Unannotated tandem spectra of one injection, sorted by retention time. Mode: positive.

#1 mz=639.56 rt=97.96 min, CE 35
strong (>30%): 389.18 390.35 406.80 611.44 621.66 622.53
medium (5-30%): 282.37 333.46 371.52 387.18 388.22 408.10 612.48 623.54

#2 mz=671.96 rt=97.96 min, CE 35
strong (>30%): 653.49
medium (5-30%): 221.08 264.99 320.61 327.18 365.37 391.77 419.45 481.57 551.42 571.27 636.28 644.47 654.51

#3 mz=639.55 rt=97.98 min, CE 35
strong (>30%): 389.29 390.41 406.95 611.68 621.57 622.51
medium (5-30%): 333.54 369.33 371.28 387.14 388.19 594.59 604.76 612.62

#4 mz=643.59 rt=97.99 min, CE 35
strong (>30%): 335.50 336.44 337.65 523.29 581.06 609.03 626.34 627.29
medium (5-30%): 350.88 459.42 487.85 495.69 582.22 598.73

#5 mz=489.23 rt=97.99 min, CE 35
strong (>30%): 292.98 383.22 397.15 471.33
medium (5-30%): 247.20 255.16 263.19 283.23 297.16 317.47 369.26 426.31 453.48 470.58

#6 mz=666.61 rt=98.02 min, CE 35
strong (>30%): 649.30 650.43
medium (5-30%): 309.29 311.43 327.33 339.22 389.38 414.86 479.21 481.68 593.27 607.55 621.89 631.46

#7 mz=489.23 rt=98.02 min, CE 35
strong (>30%): 293.11 369.27 383.13 471.39
medium (5-30%): 207.07 209.03 247.08 263.38 265.03 361.43 431.44 445.48 453.18 470.26

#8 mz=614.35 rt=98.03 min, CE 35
strong (>30%): 306.91 307.54 595.52 596.75 597.50
medium (5-30%): 315.08 326.39 480.37 482.28 498.36 564.81 567.61 569.50 572.18

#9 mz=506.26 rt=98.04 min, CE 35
strong (>30%): 282.29 310.39 446.33 447.28 487.39 488.35
medium (5-30%): 287.15 324.88 390.17 417.06 418.00 432.29 443.34 474.14

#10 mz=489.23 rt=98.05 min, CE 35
strong (>30%): 228.92 247.10 265.17 293.07 369.04 383.26 470.61 471.49
medium (5-30%): 184.98 283.07 329.14 415.29 430.49 459.45

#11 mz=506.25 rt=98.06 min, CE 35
strong (>30%): 375.85 487.25 487.86 488.50
medium (5-30%): 175.22 270.53 275.39 336.18 443.39 447.44 448.36 462.58 476.79 489.18

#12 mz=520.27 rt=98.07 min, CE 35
strong (>30%): 489.17 501.47 502.44
medium (5-30%): 268.54 270.30 296.28 368.77 383.28 405.45 444.64 461.43 473.60 474.48 476.49

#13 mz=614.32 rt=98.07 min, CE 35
strong (>30%): 307.28 595.92 597.16
medium (5-30%): 309.28 323.01 352.31 415.18 422.51 424.18 511.03 536.58 547.31 576.07 578.19

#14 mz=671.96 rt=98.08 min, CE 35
strong (>30%): 653.54
medium (5-30%): 257.14 265.14 320.39 352.20 457.37 490.32 597.66 611.46 635.56 641.55 654.81 655.69 663.10

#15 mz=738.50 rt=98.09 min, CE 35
strong (>30%): 597.55

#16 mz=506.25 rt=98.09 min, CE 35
strong (>30%): 418.52 487.44 488.39
medium (5-30%): 220.49 256.14 284.15 294.68 330.10 345.27 363.34 446.03 447.20 449.38 505.86

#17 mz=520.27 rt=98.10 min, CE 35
strong (>30%): 489.15
medium (5-30%): 270.29 296.25 336.49 369.07 383.19 435.55 458.12 461.70 501.44 502.50 510.95
weak (<5%): 224.90 493.45

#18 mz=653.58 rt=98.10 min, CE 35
strong (>30%): 383.32 635.46
medium (5-30%): 201.14 323.22 333.14 355.30 371.20 387.21 389.30 401.34 403.35 617.35
weak (<5%): 431.08 599.60

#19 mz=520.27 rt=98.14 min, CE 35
strong (>30%): 489.21
medium (5-30%): 296.44 368.99 382.97 461.45 487.90 501.47 502.38 503.49
weak (<5%): 228.98 249.09 459.75 477.16 484.32

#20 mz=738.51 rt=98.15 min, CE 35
strong (>30%): 597.47

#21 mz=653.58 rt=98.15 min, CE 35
strong (>30%): 635.59
medium (5-30%): 215.04 323.32 333.24 355.38 383.23 389.40 401.04 403.15 439.43 443.33 617.47 634.94 636.75

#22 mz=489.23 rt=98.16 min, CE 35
strong (>30%): 293.06 294.13 370.11 383.31 384.28 471.51 472.48
medium (5-30%): 207.10 208.24 229.06 230.01 389.49 431.15 435.07

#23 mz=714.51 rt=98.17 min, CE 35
strong (>30%): 573.49 574.56
weak (<5%): 611.31 696.42 697.38

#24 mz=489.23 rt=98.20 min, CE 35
strong (>30%): 197.03 207.11 208.24 229.03 293.19 294.07 383.17 384.28 431.67 471.58 472.56
medium (5-30%): 184.96 266.17 369.88

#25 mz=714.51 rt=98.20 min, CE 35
strong (>30%): 573.49 574.59
weak (<5%): 611.20 697.65

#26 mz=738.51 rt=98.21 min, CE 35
strong (>30%): 597.45
weak (<5%): 694.45

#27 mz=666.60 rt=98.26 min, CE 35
strong (>30%): 311.27 337.61 429.12 495.28 503.46 507.64 575.42 610.33 620.46 630.48 648.29 649.49
medium (5-30%): 222.25 563.48

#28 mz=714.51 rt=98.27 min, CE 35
strong (>30%): 573.47
weak (<5%): 695.64 696.49 697.60

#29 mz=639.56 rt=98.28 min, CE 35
strong (>30%): 389.28 407.07 621.54
medium (5-30%): 191.08 204.95 369.20 371.21 387.13 391.28 406.45 435.46 539.38 565.35 611.45

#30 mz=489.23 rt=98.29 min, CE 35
strong (>30%): 227.14 293.77 370.29 383.07 384.31 459.29 471.70 472.53
medium (5-30%): 207.84 228.77 402.12 413.33 431.74 444.39

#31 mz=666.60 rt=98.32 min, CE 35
strong (>30%): 648.75
medium (5-30%): 256.93 440.43 476.55 498.18 502.61 603.55 604.64 606.82 616.76 620.60 630.16 647.79 649.80

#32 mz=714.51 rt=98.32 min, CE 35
strong (>30%): 573.47
weak (<5%): 695.88 696.57

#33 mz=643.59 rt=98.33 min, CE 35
strong (>30%): 335.35
medium (5-30%): 308.51 336.46 355.45 359.43 392.28 459.27 567.55 583.74 597.34 624.90 625.61 626.46 643.63

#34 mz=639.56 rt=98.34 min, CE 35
strong (>30%): 389.31 406.89 611.48 621.57
medium (5-30%): 218.95 246.99 249.23 305.23 369.34 371.23 373.05 387.05 388.60 579.42

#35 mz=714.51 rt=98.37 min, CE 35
strong (>30%): 573.55
weak (<5%): 697.72

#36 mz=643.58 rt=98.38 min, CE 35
strong (>30%): 335.34 336.42
medium (5-30%): 355.06 371.70 446.15 455.52 473.40 474.39 555.46 583.60 589.19 607.60 613.25 625.39

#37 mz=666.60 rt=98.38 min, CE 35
strong (>30%): 649.40
medium (5-30%): 311.36 377.24 389.43 523.12 551.38 577.55 579.24 586.47 607.45 618.36 621.36 631.62 650.55

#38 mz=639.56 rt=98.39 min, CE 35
strong (>30%): 389.28 406.82 611.64 621.42
medium (5-30%): 249.26 283.13 327.34 341.24 369.32 371.38 387.19 565.18 608.40 622.51

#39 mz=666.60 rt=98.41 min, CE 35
strong (>30%): 389.36 607.58 649.03 649.80
medium (5-30%): 383.27 429.39 487.05 535.36 540.57 577.22 609.50 618.44 621.10 632.09

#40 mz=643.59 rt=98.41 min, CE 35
strong (>30%): 335.41 625.22
medium (5-30%): 333.50 336.56 337.26 469.41 497.42 547.72 559.79 596.77 607.60 626.48
weak (<5%): 323.36 528.83

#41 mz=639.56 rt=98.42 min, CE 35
strong (>30%): 282.31 389.28 390.35 407.01 594.66 621.43 622.50
medium (5-30%): 333.52 371.33 372.19 407.85 611.60 612.62 623.37

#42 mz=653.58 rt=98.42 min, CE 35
strong (>30%): 383.34 635.37
medium (5-30%): 200.99 313.32 369.25 371.34 389.29 401.44 406.54 439.22 443.41 492.98 593.39 599.74

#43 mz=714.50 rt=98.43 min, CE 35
strong (>30%): 573.54 574.52
weak (<5%): 611.36 696.93

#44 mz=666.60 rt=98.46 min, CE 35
strong (>30%): 649.45
medium (5-30%): 312.25 365.21 417.38 421.36 451.45 563.45 565.57 579.46 593.44 600.47 611.25 613.59 621.33

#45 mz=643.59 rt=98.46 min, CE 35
strong (>30%): 627.35
medium (5-30%): 300.93 335.42 336.41 458.97 523.18 583.45 626.57
weak (<5%): 257.20 265.20 309.01 495.43 539.27 608.80

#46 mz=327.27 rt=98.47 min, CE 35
strong (>30%): 282.35 310.18
medium (5-30%): 250.19
weak (<5%): 130.85 213.04 214.14 227.02 228.09 249.20 292.18

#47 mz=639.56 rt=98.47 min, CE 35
strong (>30%): 282.30 389.27 390.31 406.93 407.93 594.70 612.63 621.45 622.41
medium (5-30%): 333.47 371.32 386.97 611.52 623.14

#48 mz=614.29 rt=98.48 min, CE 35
strong (>30%): 596.51 597.36
medium (5-30%): 307.35 308.40 315.04 352.21 377.18 415.40 435.24 450.42 464.10 465.80 577.58 595.50

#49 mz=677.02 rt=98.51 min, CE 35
strong (>30%): 616.67 640.65 658.48 659.31
medium (5-30%): 295.10 307.30 325.45 395.40 483.95 497.26 515.39 519.38 617.70 619.80

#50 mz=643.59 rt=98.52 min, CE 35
strong (>30%): 627.33
medium (5-30%): 301.03 523.17 626.72
weak (<5%): 256.92 309.37 335.38 336.47 337.48 353.18 397.10 459.33 583.26 598.55

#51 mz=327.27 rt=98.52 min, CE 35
strong (>30%): 282.25 310.18
medium (5-30%): 250.19
weak (<5%): 199.95 214.12 228.19 249.20 292.22 297.16 300.38

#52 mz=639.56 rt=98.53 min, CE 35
strong (>30%): 282.23 389.29 390.30 594.72 621.55 622.54
medium (5-30%): 265.39 371.17 372.28 388.67 406.91 407.88 611.53 612.65

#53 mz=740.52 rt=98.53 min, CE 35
strong (>30%): 598.38 599.50
weak (<5%): 721.27

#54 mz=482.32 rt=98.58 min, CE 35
strong (>30%): 283.29 341.45 464.30 465.28
medium (5-30%): 281.31 422.65 424.43 432.88 435.46 437.48 441.85 451.17 454.92 463.58

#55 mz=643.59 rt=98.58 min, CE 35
strong (>30%): 627.33
medium (5-30%): 336.35 459.34 523.14 583.33 626.64
weak (<5%): 221.34 257.10 265.09 301.05 309.04 335.26 419.18 608.63

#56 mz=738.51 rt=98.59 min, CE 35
strong (>30%): 597.47
weak (<5%): 719.88 720.59

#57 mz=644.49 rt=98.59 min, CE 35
strong (>30%): 627.38
medium (5-30%): 301.00 335.38 336.38 459.28 523.23 626.74
weak (<5%): 221.12 257.16 265.16 309.02 597.70 614.39 625.81

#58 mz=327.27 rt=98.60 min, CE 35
strong (>30%): 282.31 310.27
medium (5-30%): 214.18 250.21 309.38
weak (<5%): 213.24 228.10 249.48 292.19 300.29

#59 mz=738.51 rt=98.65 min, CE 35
strong (>30%): 597.53
weak (<5%): 719.69

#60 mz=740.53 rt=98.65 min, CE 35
strong (>30%): 598.67 599.62
medium (5-30%): 597.84
weak (<5%): 703.17 721.65 722.57

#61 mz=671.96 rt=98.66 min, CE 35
strong (>30%): 567.13 653.31
medium (5-30%): 265.24 335.29 407.29 419.34 479.45 583.28 611.16 613.49 627.40 635.48 654.40 655.67

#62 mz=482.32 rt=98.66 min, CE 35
strong (>30%): 283.17 341.29 463.64 464.33 465.31
medium (5-30%): 170.81 215.74 298.22 349.21 392.28 421.35 440.49 441.93 451.20

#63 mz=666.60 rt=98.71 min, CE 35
strong (>30%): 619.99 648.33 649.07
medium (5-30%): 268.43 311.31 375.25 439.57 489.30 536.44 549.39 554.42 606.62 623.05 649.72

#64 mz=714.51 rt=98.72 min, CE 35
strong (>30%): 573.46
weak (<5%): 695.57 696.49

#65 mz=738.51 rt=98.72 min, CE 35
strong (>30%): 597.53
weak (<5%): 719.63 720.56

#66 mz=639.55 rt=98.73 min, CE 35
strong (>30%): 389.32 406.83 611.48 621.37
medium (5-30%): 233.14 369.35 371.29 387.18 430.14 535.74 551.41 579.39 593.48
weak (<5%): 367.26

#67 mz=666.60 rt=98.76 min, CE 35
strong (>30%): 620.40 648.42 649.38
medium (5-30%): 311.32 493.52 577.14 581.90 585.85 586.49 589.48 592.26 630.87 634.70 635.58

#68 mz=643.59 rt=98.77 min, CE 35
strong (>30%): 335.35
medium (5-30%): 336.35 371.64 389.23 453.43 583.44 606.93 607.98 624.77 625.46
weak (<5%): 192.77 481.32 569.41 597.24

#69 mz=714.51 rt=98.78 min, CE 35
strong (>30%): 573.49
weak (<5%): 696.50 697.66

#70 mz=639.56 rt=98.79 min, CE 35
strong (>30%): 389.34 406.85 611.61 621.45
medium (5-30%): 188.98 205.04 249.18 283.32 369.27 371.32 387.46 593.38 603.26 622.40

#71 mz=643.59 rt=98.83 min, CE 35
strong (>30%): 335.36 625.51
medium (5-30%): 255.60 282.46 308.40 336.52 399.24 493.28 513.39 607.34 615.04 624.73 626.57 643.56

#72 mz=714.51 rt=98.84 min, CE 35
strong (>30%): 573.48
weak (<5%): 695.58 696.57 697.39

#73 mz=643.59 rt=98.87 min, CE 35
strong (>30%): 335.41
medium (5-30%): 336.58 428.41 467.30 555.41 583.58 594.40 597.67 607.43 611.37 625.39 626.31
weak (<5%): 275.31 371.40

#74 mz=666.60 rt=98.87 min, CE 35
strong (>30%): 649.61 650.69
medium (5-30%): 309.04 311.05 333.49 389.27 435.18 465.45 511.49 587.36 593.28 618.63 621.31 648.87

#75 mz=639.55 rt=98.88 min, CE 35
strong (>30%): 389.21 407.13 611.49 621.45
medium (5-30%): 369.23 371.40 387.30 406.49 429.88 563.11 565.06 603.24 605.38 622.46

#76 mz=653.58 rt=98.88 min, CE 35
strong (>30%): 383.29 635.74
medium (5-30%): 201.14 323.36 355.20 369.14 387.08 389.32 401.13 535.50 579.30 583.38 599.61 634.96

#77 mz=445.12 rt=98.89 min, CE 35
strong (>30%): 191.06 191.99 206.96 368.41 389.56 401.15 417.44 427.13 428.93
medium (5-30%): 183.10 239.07 311.26 403.47 409.58

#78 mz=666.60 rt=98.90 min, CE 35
strong (>30%): 649.59
medium (5-30%): 311.40 385.19 417.44 439.51 447.23 519.61 535.39 579.52 593.22 600.22 611.12 623.67 629.69

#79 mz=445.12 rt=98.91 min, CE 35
strong (>30%): 371.28 409.22 426.15 427.42 429.10
medium (5-30%): 134.91 135.83 192.11 199.23 255.15 343.36 355.42 357.50 399.15

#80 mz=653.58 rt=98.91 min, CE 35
strong (>30%): 383.28 635.59
medium (5-30%): 201.05 215.13 247.26 319.28 333.51 355.23 369.42 387.33 389.28 401.25 443.56 593.53

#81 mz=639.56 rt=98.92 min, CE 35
strong (>30%): 282.36 333.37 389.25 390.38 406.90 407.87 594.79 621.50 622.54
medium (5-30%): 369.17 371.26 594.05 611.48 612.66

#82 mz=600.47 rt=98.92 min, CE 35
strong (>30%): 583.25
medium (5-30%): 301.14 415.30 479.00 582.12
weak (<5%): 256.92 265.04 375.20 396.97 495.37 539.33

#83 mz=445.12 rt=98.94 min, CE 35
strong (>30%): 401.25 426.21 427.38 429.06
medium (5-30%): 179.21 192.13 193.06 251.09 269.00 341.10 367.37 371.39 389.32 412.96

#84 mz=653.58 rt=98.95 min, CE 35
strong (>30%): 383.27 635.61
medium (5-30%): 201.03 215.04 265.28 340.98 354.96 369.13 389.42 400.84 401.48 439.35 583.22 634.91

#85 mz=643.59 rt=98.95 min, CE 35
strong (>30%): 523.21 626.65 627.40
medium (5-30%): 265.12 335.42 336.38 337.36 419.20 458.86 459.48 529.35 586.50 591.26 609.29

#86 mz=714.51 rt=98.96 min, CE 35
strong (>30%): 573.50 574.50
weak (<5%): 696.90 697.56 698.65

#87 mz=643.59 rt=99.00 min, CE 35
strong (>30%): 523.15 627.04
medium (5-30%): 335.38 336.40 337.37 459.29 608.75
weak (<5%): 319.19 390.56 419.29 441.29 557.32 594.99 598.00

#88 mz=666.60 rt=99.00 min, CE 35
strong (>30%): 650.54
medium (5-30%): 310.61 390.36 417.07 469.51 477.69 480.37 521.87 581.63 588.37 608.23 623.24 633.38 649.58

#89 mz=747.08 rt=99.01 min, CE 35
strong (>30%): 715.56 728.72 729.51
medium (5-30%): 223.20 264.99 309.46 403.19 419.11 430.50 611.36 623.15 651.82 711.30 730.17

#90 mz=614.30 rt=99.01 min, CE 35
strong (>30%): 597.33
medium (5-30%): 282.86 307.50 352.36 399.25 415.33 479.08 509.05 547.44 567.66 578.29 583.29 595.54 596.36

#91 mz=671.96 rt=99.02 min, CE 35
strong (>30%): 653.64
medium (5-30%): 471.77 523.09 567.29 579.41 581.90 612.41 613.41 625.82 626.54 628.42 646.66 652.96 655.20

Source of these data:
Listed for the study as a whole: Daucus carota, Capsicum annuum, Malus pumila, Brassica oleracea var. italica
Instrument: LTQ-FT (Thermo Fisher Scientific)
Sample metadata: tissue: peeled fruit; isolate: KDRI2022_SE62_KP011; organism: Citrus sinensis
Project: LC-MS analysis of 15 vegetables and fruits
